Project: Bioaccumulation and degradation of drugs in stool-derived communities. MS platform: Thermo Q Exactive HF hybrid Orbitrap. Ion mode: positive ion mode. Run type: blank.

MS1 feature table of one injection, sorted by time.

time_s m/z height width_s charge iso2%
145 160.965 6.2e4 7 - -
145 226.012 5.4e4 10 - -
146 271.138 8.9e4 2 - -
146 217.155 4.8e4 5 - -
146 398.985 2.0e5 2 - -
146 214.102 1.6e5 5 - -
146 196.180 1.0e5 6 - -
146 136.051 7.7e4 2 - -
146 282.016 5.1e4 2 - -
146 196.155 5.0e4 8 - -
146 213.124 4.5e4 9 - -
146 258.033 7.4e5 3 - -
146 253.054 4.9e5 2 - -
146 136.062 4.3e5 55 - -
146 175.119 4.2e5 4 1 -
146 369.129 3.8e5 2 - -
146 248.005 3.4e5 2 - -
146 153.077 3.4e5 2 - -
146 107.087 3.3e5 2 - -
146 159.108 3.0e5 2 - -
146 111.097 1.9e5 2 - -
146 257.026 1.8e5 2 - -
146 391.111 1.7e5 2 - -
146 159.098 1.6e5 2 - -
146 114.099 1.5e5 2 - -
146 89.035 1.3e5 10 - -
146 250.001 1.0e5 2 - -
146 152.071 9.2e4 3 - -
146 331.987 8.9e4 2 - -
146 156.096 8.8e4 2 - -
146 94.071 8.6e4 2 - -
146 214.106 8.5e4 2 - -
146 120.091 7.8e4 7 - -
146 154.084 6.6e4 2 - -
146 151.062 5.6e4 18 - -
146 169.061 5.2e4 4 - -
146 388.956 5.1e4 2 - -
146 294.058 4.3e4 2 - -
146 201.168 3.7e4 3 - -
146 171.076 3.6e4 13 - -
146 196.187 3.3e4 9 - -
146 179.128 3.3e4 8 - -
147 140.076 5.0e5 2 - -
147 280.015 3.2e5 3 - -
147 260.034 2.0e5 2 - -
147 202.073 1.6e5 2 - -
147 269.987 1.4e5 3 - -
147 310.005 1.2e5 3 - -
147 371.129 1.1e5 2 - -
147 262.029 1.0e5 2 - -
147 176.139 7.4e4 5 - -
147 158.667 7.3e4 2 - -
147 131.118 6.6e4 16 - -
147 117.102 6.4e4 38 - -
147 76.076 5.7e4 6 - -
147 279.009 5.1e4 2 - -
147 425.945 4.6e4 2 - -
147 330.170 4.1e4 2 - -
147 227.139 4.1e4 8 - -
147 142.991 3.8e4 7 - -
147 184.133 3.8e4 13 - -
147 221.153 3.5e4 6 - -
147 156.077 1.7e5 11 - -
147 174.087 5.8e4 11 - -
147 199.144 5.0e4 15 - -
147 221.138 4.8e4 4 - -
147 153.102 4.8e4 12 - -
147 158.985 4.7e4 8 - -
147 183.113 4.4e4 14 - -
147 190.979 3.9e4 7 - -
147 152.054 3.8e4 5 - -
147 359.959 3.5e4 2 - -
147 123.092 3.3e4 7 - -
148 181.097 3.5e4 4 - -
148 138.055 6.5e4 8 - -
148 118.111 5.8e4 4 - -
148 282.910 5.1e4 2 - -
148 382.869 3.6e4 2 - -
148 146.092 1.7e5 3 - -
148 355.876 1.1e5 4 - -
148 145.097 9.2e4 7 - -
148 132.074 7.0e4 22 - -
148 119.084 6.2e4 14 - -
148 199.917 5.6e4 2 - -
148 187.947 4.6e4 5 - -
148 199.988 4.5e4 5 - -
148 306.916 4.4e4 10 - -
148 345.848 3.7e4 2 - -
149 209.946 3.2e5 6 - -
149 105.070 1.3e5 12 - -
149 168.920 8.9e4 7 - -
149 132.075 8.2e4 9 - -
149 261.918 7.5e4 3 - -
149 162.981 5.4e4 8 - -
149 160.986 1.1e5 8 - -
149 304.926 1.0e5 4 - -
149 196.118 7.5e4 24 - -
149 186.956 5.9e4 6 - -
149 111.044 5.5e4 41 - -
149 281.910 4.8e4 2 - -
150 236.939 2.2e5 9 - -
150 212.939 1.3e5 4 - -
150 263.900 1.3e5 4 - -
150 167.013 9.8e4 13 - -
150 118.082 9.7e4 5 - -
150 277.965 8.9e4 6 - -
150 215.139 8.5e4 4 - -
150 118.063 8.4e4 12 - -
150 115.050 5.6e4 19 - -
150 418.786 4.2e4 2 - -
150 191.081 2.8e4 3 - -
150 105.034 2.8e4 3 - -
150 158.922 2.7e4 2 - -
150 90.977 3.8e5 3 - -
150 122.081 2.6e5 8 - -
150 253.965 1.9e5 5 - -
150 381.869 1.5e5 4 - -
150 92.071 1.5e5 8 - -
150 89.071 9.3e4 10 - -
150 254.949 8.6e4 8 - -
150 280.926 7.2e4 3 - -
150 139.050 6.8e4 2 - -
150 230.949 6.1e4 6 - -
150 215.118 3.6e4 7 - -
150 198.134 3.0e4 2 - -
151 194.118 2.9e5 6 - -
151 231.170 1.8e5 24 - -
151 226.061 1.4e5 2 - -
151 118.091 1.0e5 17 - -
151 155.174 8.9e4 2 - -
151 233.079 7.4e4 11 - -
151 134.967 4.1e4 2 - -
151 299.119 4.1e5 2 - -
151 248.043 3.3e5 2 - -
151 125.130 3.1e5 3 - -
151 293.041 1.4e5 2 - -
151 289.070 1.3e5 2 - -
151 250.044 1.1e5 2 - -
151 411.011 1.1e5 3 - -
151 271.059 9.1e4 2 - -
151 62.099 8.2e4 3 - -
151 245.186 4.6e4 11 - -
151 163.907 4.3e4 4 - -
151 213.208 3.8e4 3 - -
151 212.092 3.6e4 4 - -
151 162.907 3.4e5 5 - -
151 238.088 2.7e5 2 - -
151 316.031 2.3e5 3 - -
151 80.948 1.6e5 5 - -
151 331.887 7.0e4 5 - -
151 463.143 6.0e4 2 - -
151 79.125 5.6e4 2 - -
151 230.894 5.0e4 4 - -
151 62.982 4.7e4 4 - -
151 426.223 4.6e4 4 - -
151 162.050 4.4e4 5 - -
151 565.566 3.7e4 2 - -
152 306.075 5.2e5 3 - -
152 164.930 2.5e5 9 - -
152 384.018 2.3e5 3 - -
152 374.063 2.0e5 2 - -
152 442.050 1.9e5 2 - -
152 184.889 1.7e5 5 - -
152 140.068 1.4e5 5 - -
152 510.038 1.1e5 2 - -
152 198.957 1.0e5 3 - -
152 318.031 7.9e4 2 - -
152 452.006 7.7e4 2 - -
152 298.882 7.4e4 4 - -
152 264.929 7.0e4 3 - -
152 386.019 6.4e4 2 - -
152 82.945 5.8e4 7 - -
152 310.223 3.7e4 10 - -
152 142.004 2.8e4 4 - -
152 85.076 2.5e4 5 - -
152 216.923 2.9e5 5 - -
152 238.907 9.4e4 9 - -
152 128.953 7.1e4 5 - -
152 332.916 5.0e4 3 - -
152 137.107 4.9e4 20 - -
152 150.027 3.5e4 6 - -
152 86.082 3.0e4 6 - -
153 310.913 9.1e4 4 - -
153 132.129 7.1e4 10 - -
153 141.066 6.7e4 16 - -
153 578.025 6.3e4 2 - -
153 173.078 5.9e4 5 - -
153 446.888 5.9e4 2 - -
153 302.899 4.9e4 5 - -
153 167.118 4.6e4 15 - -
153 550.845 4.3e4 2 - -
153 385.841 3.6e4 4 - -
153 242.926 2.0e5 4 - -
153 166.128 1.6e5 2 - -
153 236.072 1.4e5 7 - -
153 252.876 1.4e5 4 - -
153 164.125 1.3e5 3 - -
153 320.864 1.2e5 4 - -
153 232.918 1.1e5 4 - -
153 702.864 1.1e5 2 - -
